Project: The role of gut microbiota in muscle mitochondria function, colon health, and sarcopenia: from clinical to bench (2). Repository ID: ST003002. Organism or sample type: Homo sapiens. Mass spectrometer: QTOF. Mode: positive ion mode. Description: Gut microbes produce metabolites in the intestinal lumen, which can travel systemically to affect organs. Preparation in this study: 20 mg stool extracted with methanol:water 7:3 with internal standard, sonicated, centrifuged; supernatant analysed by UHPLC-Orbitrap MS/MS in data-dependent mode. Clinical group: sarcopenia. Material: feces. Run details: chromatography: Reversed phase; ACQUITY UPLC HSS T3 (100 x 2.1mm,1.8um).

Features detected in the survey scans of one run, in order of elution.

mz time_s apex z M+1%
125.1 59 8.0e2 - -
142.1 59 5.8e2 - -
142.1 59 5.3e2 - -
141.1 59 3.8e2 - -
254.0 59 3.5e2 - -
149.0 59 2.8e2 - -
145.0 60 1.5e3 - -
123.1 60 1.4e3 - -
138.1 60 1.3e3 - -
330.0 60 1.2e3 - -
210.0 60 9.7e2 - -
293.0 60 4.8e2 - -
95.1 60 4.8e2 - -
250.0 60 4.5e2 - -
116.1 60 4.0e2 - -
94.1 60 3.5e2 - -
234.1 60 3.1e2 - -
198.1 60 2.7e2 - -
291.1 60 2.7e2 - -
130.1 60 9.3e2 - -
271.0 60 6.2e2 - -
197.1 60 5.8e2 - -
98.5 60 5.3e2 - -
117.1 61 8.4e2 - -
218.1 61 4.1e2 - -
63.0 61 3.5e2 - -
69.1 61 1.6e3 - -
109.1 61 8.5e2 - -
183.1 61 7.8e2 - -
126.1 61 2.8e2 - -
149.1 62 1.9e3 - -
167.1 62 1.6e3 - -
114.1 62 2.2e3 - -
155.1 62 1.3e3 - -
175.1 62 9.3e2 - -
217.1 63 3.4e2 - -
99.1 63 1.7e3 - -
221.1 63 1.5e3 - -
292.1 63 6.4e2 - -
193.1 63 5.7e2 - -
212.1 64 8.3e2 - -
491.2 64 5.8e2 - -
284.1 64 8.7e2 - -
113.1 64 6.0e2 - -
209.1 65 8.0e2 - -
387.2 65 1.6e3 1 27
125.1 65 1.6e3 - -
100.1 65 1.1e3 - -
185.1 66 8.6e2 - -
269.1 66 1.5e3 - -
96.0 66 8.7e2 - -
225.1 66 5.7e2 - -
241.2 67 1.3e3 - -
274.1 67 1.2e3 - -
251.1 67 1.2e3 - -
185.2 67 7.3e2 - -
200.2 67 5.5e2 - -
159.0 67 2.3e3 - -
216.1 67 1.8e3 - -
112.1 67 1.3e3 - -
133.0 67 8.2e2 - -
80.1 67 7.8e2 - -
199.1 67 7.2e2 - -
201.2 67 5.7e2 - -
207.1 67 5.1e2 - -
192.1 67 3.1e2 - -
299.2 68 2.1e3 1 21
241.1 68 1.7e3 - -
229.1 68 1.5e3 - -
224.1 68 1.5e3 - -
171.1 68 1.2e3 - -
152.1 68 1.2e3 - -
286.1 68 1.2e3 - -
220.1 68 1.2e3 - -
195.1 68 1.1e3 - -
288.1 68 1.0e3 1 29
168.1 68 9.7e2 - -
254.1 68 9.6e2 - -
152.1 68 9.5e2 - -
175.0 68 9.0e2 - -
94.1 68 8.9e2 - -
219.1 68 8.7e2 - -
272.1 68 8.7e2 - -
110.0 68 8.7e2 - -
238.1 68 8.5e2 - -
216.1 68 8.1e2 - -
234.1 68 8.0e2 - -
243.1 68 7.7e2 - -
201.1 68 7.4e2 - -
287.2 68 7.3e2 - -
158.1 68 7.2e2 - -
313.2 68 6.5e2 - -
78.0 68 6.4e2 - -
237.1 68 6.2e2 - -
150.1 68 5.8e2 - -
273.1 68 5.8e2 - -
242.1 68 5.3e2 - -
439.1 68 5.3e2 - -
335.1 68 5.3e2 - -
228.1 68 5.2e2 - -
177.1 68 4.7e2 - -
268.1 68 4.5e2 - -
287.1 68 4.4e2 - -
228.1 68 4.3e2 - -
288.2 68 4.3e2 - -
175.1 68 4.2e2 - -
89.0 68 4.0e2 - -
140.1 68 4.0e2 - -
232.2 68 4.0e2 - -
248.1 68 4.0e2 - -
302.1 68 3.9e2 - -
297.1 68 3.8e2 - -
260.2 68 3.8e2 - -
218.1 68 3.4e2 - -
264.1 68 3.0e2 - -
281.1 68 2.8e2 - -
202.1 68 2.3e3 - -
170.1 68 2.3e3 - -
260.1 68 1.9e3 1 18
144.1 68 1.9e3 - -
130.1 68 1.0e3 - -
438.2 68 9.7e2 - -
258.2 68 9.1e2 - -
119.0 68 8.9e2 - -
423.1 68 7.9e2 - -
282.1 68 6.3e2 - -
217.1 68 6.1e2 - -
235.0 68 4.9e2 - -
199.1 68 4.0e2 - -
279.1 68 4.0e2 - -
69.1 69 2.1e3 - -
348.2 69 1.3e3 - -
256.1 69 9.7e2 - -
258.1 69 9.5e2 - -
214.1 69 5.7e2 - -
169.1 69 5.0e2 - -
250.1 69 4.5e2 - -
436.2 69 4.4e2 - -
152.1 69 4.4e2 - -
198.1 69 4.3e2 - -
303.2 69 4.2e2 - -
154.1 69 3.9e2 - -
275.1 69 3.7e2 - -
186.1 69 2.1e3 - -
193.0 69 2.0e3 - -
220.1 69 1.3e3 - -
242.1 69 1.3e3 - -
304.2 69 7.9e2 - -
246.1 69 6.1e2 - -
237.1 69 5.2e2 - -
113.1 69 5.1e2 - -
318.2 69 5.0e2 - -
148.1 69 4.9e2 - -
337.1 69 4.8e2 - -
98.1 69 4.1e2 - -
316.1 69 3.3e2 - -
157.0 70 1.4e3 - -
278.1 70 1.0e3 - -
252.1 70 8.2e2 - -
104.1 70 6.9e2 - -
311.2 70 4.6e2 - -
261.1 70 7.3e2 - -
77.0 70 6.3e2 - -
239.1 71 1.9e3 1 19
315.2 71 4.0e2 - -
173.1 71 2.2e3 - -
137.0 71 2.0e3 - -
69.1 71 1.2e3 - -
203.2 71 9.7e2 - -
305.1 72 7.9e2 - -
372.3 72 7.3e2 - -
181.1 72 7.1e2 - -
263.1 72 6.2e2 - -
249.1 72 4.9e2 - -
308.1 72 4.5e2 - -
103.1 72 1.5e3 - -
198.2 72 7.5e2 - -
301.1 72 4.5e2 - -
95.1 72 3.3e2 - -
444.3 73 3.1e2 - -
428.3 73 2.8e2 - -
216.1 73 9.9e2 - -
287.2 73 8.9e2 - -
140.1 73 4.3e2 - -
292.1 73 4.1e2 - -
226.2 73 4.0e2 - -
154.1 73 3.3e2 - -
213.1 74 1.6e3 - -
72.1 74 1.4e3 - -
216.2 74 1.0e3 - -
172.1 74 7.7e2 - -
232.1 74 6.4e2 - -
259.0 74 3.0e2 - -
274.2 74 3.0e2 - -
244.1 74 2.3e3 - -
262.1 74 1.3e3 - -
369.2 74 1.3e3 - -
236.0 74 1.0e3 - -
239.1 74 9.8e2 - -
188.1 74 7.8e2 - -
346.2 74 7.4e2 - -
283.1 74 5.2e2 - -
261.2 74 4.6e2 - -
288.2 74 3.7e2 - -
240.1 75 2.2e3 - -
138.1 75 1.1e3 - -
217.1 75 9.4e2 - -
267.1 75 6.3e2 - -
140.1 75 6.1e2 - -
166.1 75 2.3e3 - -
231.1 75 6.0e2 - -
71.1 75 5.3e2 - -
286.1 75 5.2e2 - -
180.1 75 4.3e2 - -
255.1 75 3.6e2 - -
211.1 75 2.8e2 - -
382.1 76 1.2e3 - -
83.0 76 8.4e2 - -
285.1 76 8.0e2 - -
96.0 76 7.5e2 - -
221.1 76 7.3e2 - -
179.1 76 5.9e2 - -
141.0 76 5.0e2 - -
108.0 76 4.8e2 - -
329.2 76 2.8e2 - -
71.0 76 6.2e2 - -
215.1 76 6.0e2 - -
170.1 76 4.4e2 - -
118.1 76 4.3e2 - -
269.1 76 2.7e2 - -
91.1 77 2.0e3 - -
195.1 77 1.7e3 - -
258.1 77 1.0e3 - -
105.0 77 8.2e2 - -
167.1 77 4.7e2 - -
251.1 77 4.5e2 - -
143.0 77 4.5e2 - -
183.1 77 4.4e2 - -
289.1 77 3.7e2 - -
303.2 77 3.3e2 - -
313.2 77 9.7e2 - -
164.1 77 7.5e2 - -
151.1 77 7.1e2 - -
288.2 77 6.6e2 - -
375.2 77 6.4e2 - -
335.1 77 5.7e2 - -
94.0 77 5.5e2 - -
144.1 77 5.2e2 - -
113.0 77 4.4e2 - -
437.2 77 3.6e2 - -
199.1 77 3.1e2 - -
302.2 77 3.0e2 - -
254.1 77 3.0e2 - -
185.1 78 1.6e3 - -
406.2 78 8.6e2 - -
257.1 78 5.8e2 - -
167.1 78 4.3e2 - -
291.1 78 4.3e2 - -
295.1 78 3.5e2 - -
235.1 78 2.8e2 - -
91.1 78 2.0e3 - -
111.1 78 1.2e3 - -
151.1 78 1.0e3 - -
129.1 78 8.1e2 - -
255.2 78 7.5e2 - -
266.1 78 5.3e2 - -
210.1 78 5.3e2 - -
57.0 78 4.4e2 - -
125.1 78 3.8e2 - -
259.1 78 3.2e2 - -
109.1 78 3.1e2 - -
152.1 79 1.0e3 - -
74.1 79 8.8e2 - -
101.0 79 8.0e2 - -
239.1 79 4.9e2 - -
182.1 79 3.8e2 - -
154.0 79 2.4e2 - -
241.2 79 4.2e2 - -
243.1 79 3.5e2 - -
267.1 80 1.4e3 - -
212.1 80 1.1e3 - -
201.2 80 7.0e2 - -
296.2 80 6.9e2 - -
223.1 80 6.8e2 - -
284.1 80 4.7e2 - -
208.1 80 3.9e2 - -
282.1 80 3.3e2 - -
332.1 80 2.9e2 - -
191.1 80 2.5e2 - -
101.0 80 9.2e2 - -
245.2 80 5.5e2 - -
69.0 80 3.6e2 - -
254.1 80 3.5e2 - -
182.1 81 9.3e2 - -
200.0 81 2.7e2 - -
297.1 81 9.7e2 - -
160.1 82 1.9e3 - -
169.1 82 1.3e3 - -
265.2 82 7.2e2 - -
200.1 82 5.6e2 - -
127.0 82 1.8e3 - -
101.0 82 1.1e3 - -
223.1 82 1.0e3 - -
110.1 82 6.3e2 - -
268.1 82 2.7e2 - -
215.1 83 7.5e2 - -
181.1 83 2.7e2 - -
216.1 83 4.0e2 - -
126.1 83 3.8e2 - -
245.2 83 3.0e2 - -
217.2 84 8.5e2 - -
104.1 84 4.3e2 - -
234.1 84 4.3e2 - -
123.1 84 8.3e2 - -
271.1 84 4.7e2 - -
253.1 84 4.6e2 - -
181.1 84 3.3e2 - -
158.1 84 3.0e2 - -
190.1 85 1.2e3 - -
71.0 85 7.2e2 - -
390.2 85 2.0e3 1 24
217.2 85 9.9e2 - -
226.1 85 7.8e2 - -
210.1 85 7.6e2 - -
338.2 85 4.6e2 - -
216.1 85 4.1e2 - -
263.1 85 2.8e2 - -
193.1 85 2.7e2 - -
253.1 86 1.3e3 - -
229.1 86 1.0e3 - -
375.2 86 9.3e2 - -
84.1 86 6.7e2 - -
141.0 86 6.7e2 - -
256.1 86 4.9e2 - -
91.1 86 4.6e2 - -
239.1 86 4.0e2 - -
259.2 86 4.0e2 - -
168.1 86 3.1e2 - -
275.1 86 1.7e3 - -
160.1 86 1.4e3 - -
291.0 86 1.2e3 - -
101.1 86 7.7e2 - -
329.2 86 5.5e2 - -
130.1 86 4.3e2 - -
527.2 86 3.9e2 - -
150.1 86 3.5e2 - -
178.0 86 3.1e2 - -
203.1 87 1.3e3 - -
180.1 87 5.8e2 - -
216.1 87 4.3e2 - -
300.2 87 3.6e2 - -
126.1 87 3.5e2 - -
185.1 87 1.2e3 - -
221.1 87 4.8e2 - -
228.1 87 4.5e2 - -
128.1 87 4.0e2 - -
225.1 88 8.2e2 - -
125.0 88 6.7e2 - -
183.1 88 6.5e2 - -
175.1 88 6.5e2 - -
113.1 88 9.0e2 - -
268.1 88 5.6e2 - -
125.0 88 4.9e2 - -
160.1 89 1.0e3 - -
404.2 89 9.1e2 - -
187.2 89 5.5e2 - -
117.0 89 3.9e2 - -
150.1 89 1.7e3 - -
169.1 89 4.4e2 - -
148.1 89 4.4e2 - -
234.1 90 2.3e3 - -
107.1 90 1.4e3 - -
258.1 90 1.2e3 - -
180.1 90 1.1e3 - -
182.1 90 8.7e2 - -
170.1 90 7.1e2 - -
268.1 90 6.5e2 - -
239.1 90 4.4e2 - -
191.0 90 4.2e2 - -
290.1 90 3.5e2 - -
230.1 90 2.1e3 - -
227.1 90 5.6e2 - -
437.2 90 4.5e2 - -
228.1 90 4.2e2 - -
174.1 90 3.6e2 - -
169.1 91 6.2e2 - -
108.1 91 6.3e2 - -
210.1 91 4.1e2 - -
284.1 91 3.8e2 - -
109.0 91 2.8e2 - -
71.0 92 9.0e2 - -
227.1 92 8.8e2 - -
287.2 92 6.2e2 - -
97.0 92 3.3e2 - -
257.1 92 2.4e2 - -
223.1 92 1.5e3 - -
243.1 92 1.4e3 - -
71.0 92 7.3e2 - -
302.2 92 3.5e2 - -
330.2 92 3.5e2 - -
